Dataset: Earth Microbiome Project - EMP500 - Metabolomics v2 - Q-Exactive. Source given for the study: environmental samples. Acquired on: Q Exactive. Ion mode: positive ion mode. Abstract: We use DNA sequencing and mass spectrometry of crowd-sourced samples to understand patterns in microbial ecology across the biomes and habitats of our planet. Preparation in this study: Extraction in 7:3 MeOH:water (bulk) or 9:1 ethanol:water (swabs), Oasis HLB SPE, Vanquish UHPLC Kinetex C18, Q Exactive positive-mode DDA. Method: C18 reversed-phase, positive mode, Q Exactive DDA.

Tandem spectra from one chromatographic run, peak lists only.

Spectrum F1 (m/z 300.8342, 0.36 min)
56.0539,74|57.9603,94|79.9230,85|164.9204,141|165.0663,117|180.8943,1000|213.0874,334|257.0768,269|286.1161,230|300.8335,593

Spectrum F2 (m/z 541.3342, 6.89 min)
64.9777,121|200.9515,104|234.8352,49|278.0552,55|541.3339,1000

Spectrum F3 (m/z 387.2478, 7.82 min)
104.9923,519|327.2270,1000|387.2480,289

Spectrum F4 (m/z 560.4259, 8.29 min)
56.0162,57|85.1014,64|89.0598,96|130.1385,62|263.8918,66|560.4197,1000

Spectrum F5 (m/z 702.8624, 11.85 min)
90.9766,500|158.9641,555|226.9514,1000|362.9260,101

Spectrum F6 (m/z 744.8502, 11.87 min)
64.9778,559|90.9767,57|200.9521,1000|226.9512,57|336.9267,302

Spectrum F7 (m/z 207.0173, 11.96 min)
115.9641,1000|116.9719,60|133.9746,452|156.9904,51|165.9909,72|184.0015,122

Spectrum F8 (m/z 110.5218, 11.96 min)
72.9373,45|77.9989,220|87.0041,1000|88.0042,873|90.9476,47|96.0092,51|97.0095,315

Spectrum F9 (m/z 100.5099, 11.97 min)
57.9352,164|58.9431,52|59.0608,50|59.9307,1000|72.9374,242|75.9455,67|89.0020,305|90.9477,179|93.9558,74|98.0072,156

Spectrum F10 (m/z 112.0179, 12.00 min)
70.9420,1000|88.9524,694|89.0019,450|98.0072,204|106.9629,189

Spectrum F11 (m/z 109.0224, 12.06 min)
67.9352,1000|72.9374,46|77.0013,67|85.9455,56|86.0064,507|90.9477,47|95.0116,47|103.9560,41

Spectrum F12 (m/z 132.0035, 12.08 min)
62.9295,366|72.9374,1000|88.0043,373|89.0020,152|90.9032,275|90.9477,771|97.0095,202|98.0071,95|99.0033,214|100.0241,43|108.9582,226|113.9637,694|115.9640,58|121.9661,279|122.0192,413
